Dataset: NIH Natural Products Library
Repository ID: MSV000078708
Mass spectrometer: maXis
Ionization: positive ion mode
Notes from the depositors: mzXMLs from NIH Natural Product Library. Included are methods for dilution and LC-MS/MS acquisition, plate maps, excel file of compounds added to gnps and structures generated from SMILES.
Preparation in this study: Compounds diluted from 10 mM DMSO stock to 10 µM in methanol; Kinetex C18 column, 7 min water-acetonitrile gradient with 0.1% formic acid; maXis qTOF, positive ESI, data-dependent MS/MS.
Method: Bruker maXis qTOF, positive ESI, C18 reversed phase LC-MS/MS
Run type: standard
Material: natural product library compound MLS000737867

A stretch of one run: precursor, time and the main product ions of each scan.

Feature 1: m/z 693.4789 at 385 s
ms2:
  693.475: 1.000
  371.162: 0.178
  302.149: 0.122
  419.269: 0.108
  272.951: 0.101
  277.213: 0.099
  311.289: 0.099
  301.206: 0.091
  519.772: 0.091
  166.053: 0.089
  345.239: 0.089
  603.107: 0.087
  611.085: 0.083
  663.160: 0.081

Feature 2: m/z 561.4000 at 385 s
ms2:
  561.394: 1.000
  561.404: 0.910
  154.997: 0.271
  326.223: 0.271
  200.096: 0.253
  405.199: 0.235
  137.049: 0.229
  289.027: 0.223
  369.128: 0.211
  559.495: 0.211
  458.985: 0.205
  501.429: 0.205
  427.097: 0.199
  241.094: 0.175

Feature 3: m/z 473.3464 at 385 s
ms2:
  473.346: 1.000
  448.130: 0.131
  371.161: 0.096
  291.031: 0.094
  286.125: 0.091
  351.140: 0.084
  457.345: 0.084
  289.976: 0.081
  471.317: 0.081
  305.132: 0.079
  355.994: 0.079
  375.816: 0.059
  197.081: 0.044
  459.415: 0.027

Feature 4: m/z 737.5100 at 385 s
ms2:
  483.121: 1.000
  456.855: 0.978
  516.036: 0.933
  546.884: 0.933
  467.789: 0.911
  735.492: 0.911
  412.879: 0.867
  254.835: 0.822
  343.270: 0.822
  643.332: 0.822
  371.150: 0.778
  476.342: 0.755
  673.383: 0.755
  471.827: 0.733

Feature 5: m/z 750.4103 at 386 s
ms2:
  711.392: 1.000
  709.363: 0.791
  712.378: 0.582
  331.159: 0.455
  710.368: 0.455
  584.281: 0.446
  148.998: 0.427
  331.220: 0.418
  559.071: 0.418
  255.074: 0.409
  512.790: 0.382
  389.096: 0.373
  664.068: 0.373
  695.351: 0.373

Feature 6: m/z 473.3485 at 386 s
ms2:
  473.348: 1.000
  323.969: 0.061
  172.112: 0.058
  305.157: 0.053
  172.794: 0.051
  196.001: 0.050
  149.020: 0.048
  401.194: 0.047
  420.860: 0.047
  404.199: 0.045
  453.395: 0.045
  367.181: 0.043
  443.034: 0.043
  173.100: 0.042

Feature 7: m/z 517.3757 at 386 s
ms2:
  291.238: 1.000
  309.136: 0.830
  313.160: 0.754
  481.133: 0.717
  371.166: 0.679
  434.832: 0.679
  257.052: 0.660
  253.082: 0.641
  369.852: 0.641
  406.137: 0.585
  176.984: 0.566
  506.124: 0.528
  463.769: 0.509
  311.292: 0.358

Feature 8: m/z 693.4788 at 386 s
ms2:
  693.481: 1.000
  371.163: 0.560
  323.801: 0.287
  207.088: 0.273
  635.652: 0.273
  304.958: 0.260
  453.802: 0.260
  590.558: 0.260
  132.984: 0.253
  348.917: 0.253
  283.271: 0.247
  605.436: 0.247
  559.976: 0.240
  691.482: 0.240

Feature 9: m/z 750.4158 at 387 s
ms2:
  709.380: 1.000
  711.368: 0.779
  712.386: 0.620
  324.302: 0.496
  314.902: 0.442
  237.115: 0.425
  694.381: 0.425
  711.439: 0.425
  710.383: 0.416
  537.934: 0.407
  444.942: 0.398
  425.807: 0.389
  214.080: 0.372
  695.324: 0.372

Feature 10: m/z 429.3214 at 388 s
ms2:
  429.318: 1.000
  311.297: 0.134
  161.132: 0.127
  154.099: 0.116
  158.964: 0.111
  127.117: 0.109
  111.083: 0.100
  404.806: 0.093
  263.828: 0.086
  192.953: 0.083
  312.299: 0.083
  373.827: 0.083
  274.133: 0.079
  98.986: 0.076

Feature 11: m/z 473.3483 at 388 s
ms2:
  473.345: 1.000
  133.984: 0.267
  429.222: 0.241
  206.129: 0.236
  318.724: 0.210
  191.948: 0.205
  403.178: 0.205
  215.126: 0.190
  471.256: 0.179
  361.077: 0.164
  470.263: 0.164
  387.186: 0.149
  387.159: 0.144
  331.115: 0.138

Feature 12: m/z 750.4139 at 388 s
ms2:
  710.371: 1.000
  709.378: 0.913
  693.364: 0.500
  442.154: 0.428
  711.384: 0.421
  330.891: 0.389
  694.358: 0.389
  613.306: 0.381
  397.924: 0.373
  544.345: 0.365
  158.963: 0.357
  481.137: 0.349
  419.158: 0.341
  238.812: 0.325

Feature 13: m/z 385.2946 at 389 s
ms2:
  385.295: 1.000
  257.109: 0.381
  211.802: 0.361
  297.312: 0.320
  221.896: 0.306
  329.231: 0.299
  135.083: 0.279
  146.863: 0.224
  361.816: 0.218
  160.968: 0.184
  288.253: 0.095
  222.020: 0.054

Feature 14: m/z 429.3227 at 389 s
ms2:
  429.323: 1.000
  311.297: 0.318
  223.036: 0.268
  330.015: 0.268
  345.231: 0.257
  310.334: 0.246
  312.286: 0.229
  235.123: 0.218
  346.238: 0.207
  158.964: 0.190
  425.244: 0.179
  322.027: 0.156
  387.171: 0.151
  297.267: 0.145

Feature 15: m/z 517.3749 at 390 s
ms2:
  517.371: 1.000
  512.512: 0.049
  416.702: 0.046
  287.706: 0.046
  198.147: 0.043
  515.345: 0.043
  158.965: 0.042
  177.119: 0.039
  137.175: 0.037
  301.918: 0.036
  215.051: 0.034
  249.165: 0.033
  434.720: 0.033
  216.103: 0.033

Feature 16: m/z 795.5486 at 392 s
ms2:
  795.547: 1.000
  763.913: 0.288
  371.024: 0.283
  441.903: 0.272
  128.964: 0.257
  193.061: 0.241
  369.174: 0.241
  439.175: 0.241
  737.326: 0.241
  480.831: 0.230
  577.044: 0.230
  349.162: 0.220
  507.239: 0.220
  311.296: 0.209

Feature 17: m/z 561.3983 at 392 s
ms2:
  561.399: 1.000
  155.074: 0.587
  178.973: 0.474
  252.914: 0.474
  192.928: 0.443
  289.935: 0.433
  345.124: 0.423
  175.955: 0.412
  231.972: 0.412
  349.173: 0.392
  500.836: 0.381
  123.114: 0.361
  273.270: 0.361
  128.945: 0.351

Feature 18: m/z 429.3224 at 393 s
ms2:
  429.319: 1.000
  311.285: 0.121
  287.949: 0.061
  246.085: 0.058
  102.875: 0.054
  201.229: 0.053
  129.117: 0.052
  237.102: 0.052
  301.091: 0.052
  314.111: 0.052
  426.418: 0.051
  97.990: 0.050
  184.102: 0.046
  403.661: 0.044

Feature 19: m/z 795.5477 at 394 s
ms2:
  795.542: 1.000
  669.026: 0.141
  551.454: 0.133
  347.936: 0.127
  603.218: 0.124
  227.069: 0.116
  371.161: 0.116
  331.858: 0.113
  107.971: 0.110
  635.154: 0.105
  330.890: 0.099
  357.151: 0.099
  419.354: 0.099
  456.119: 0.094

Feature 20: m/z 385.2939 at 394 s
ms2:
  385.294: 1.000
  333.157: 0.137
  302.994: 0.129
  110.107: 0.108
  255.869: 0.097
  324.320: 0.082
  343.207: 0.079
  313.117: 0.076
  325.195: 0.071
  382.049: 0.053
  271.110: 0.026
  381.991: 0.024
  297.824: 0.013

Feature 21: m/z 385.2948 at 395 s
ms2:
  385.292: 1.000
  224.128: 0.100
  177.928: 0.098
  336.194: 0.096
  370.855: 0.094
  325.971: 0.085
  222.115: 0.083
  225.044: 0.074
  317.159: 0.067
  323.228: 0.065
  330.221: 0.065
  319.233: 0.063
  190.039: 0.058
  356.994: 0.056

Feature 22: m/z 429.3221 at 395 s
ms2:
  429.322: 1.000
  313.258: 0.112
  102.067: 0.110
  312.188: 0.102
  211.059: 0.091
  282.122: 0.091
  343.149: 0.089
  285.243: 0.081
  358.010: 0.077
  263.118: 0.073
  371.168: 0.073
  358.967: 0.071
  367.105: 0.067
  425.835: 0.067

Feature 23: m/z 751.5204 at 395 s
ms2:
  751.518: 1.000
  710.388: 0.348
  709.379: 0.246
  711.370: 0.206
  361.184: 0.082
  740.064: 0.078
  712.377: 0.075
  254.254: 0.070
  693.363: 0.068
  325.005: 0.067
  471.148: 0.064
  241.916: 0.063
  269.097: 0.063
  336.913: 0.060

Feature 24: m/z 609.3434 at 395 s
ms2:
  609.338: 1.000
  606.430: 0.485
  440.900: 0.294
  360.885: 0.264
  297.157: 0.251
  142.941: 0.245
  245.013: 0.245
  580.339: 0.245
  128.950: 0.227
  259.944: 0.221
  355.052: 0.221
  310.317: 0.209
  509.263: 0.203
  141.046: 0.196

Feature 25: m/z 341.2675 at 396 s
ms2:
  341.268: 1.000
  285.075: 0.448
  298.103: 0.422
  259.098: 0.414
  255.097: 0.388
  271.094: 0.388
  202.091: 0.379
  215.068: 0.371
  287.085: 0.371
  312.100: 0.371
  124.050: 0.362
  190.064: 0.362
  176.119: 0.354
  185.057: 0.354

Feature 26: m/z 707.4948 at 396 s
ms2:
  707.493: 1.000
  560.866: 0.038
  705.405: 0.034
  618.943: 0.033
  199.092: 0.029
  313.209: 0.029
  243.930: 0.027
  158.957: 0.026
  311.197: 0.026
  549.135: 0.026
  371.185: 0.026
  388.155: 0.025
  389.167: 0.024
  578.767: 0.024

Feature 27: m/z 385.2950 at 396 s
ms2:
  385.294: 1.000
  292.132: 0.456
  177.135: 0.384
  325.375: 0.384
  309.206: 0.320
  324.313: 0.320
  186.998: 0.304
  349.970: 0.296
  303.088: 0.288
  317.195: 0.192
  161.064: 0.112
  309.231: 0.096

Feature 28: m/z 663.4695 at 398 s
ms2:
  663.466: 1.000
  452.031: 0.037
  481.261: 0.034
  281.795: 0.027
  661.670: 0.027
  246.017: 0.026
  173.011: 0.025
  327.223: 0.025
  402.762: 0.024
  158.970: 0.023
  412.131: 0.023
  347.287: 0.022
  660.917: 0.022
  311.225: 0.022

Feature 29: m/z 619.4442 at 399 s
ms2:
  619.440: 1.000
  357.310: 0.030
  379.266: 0.029
  469.569: 0.028
  436.951: 0.028
  609.154: 0.028
  212.101: 0.027
  301.133: 0.027
  297.034: 0.026
  251.132: 0.026
  155.067: 0.025
  129.985: 0.024
  280.194: 0.024
  515.557: 0.024

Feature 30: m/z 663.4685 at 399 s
ms2:
  663.463: 1.000
  292.894: 0.052
  320.928: 0.051
  607.078: 0.048
  155.062: 0.046
  297.240: 0.046
  394.833: 0.046
  421.992: 0.046
  312.132: 0.044
  351.719: 0.044
  290.915: 0.042
  309.056: 0.040
  375.180: 0.037
  461.889: 0.037
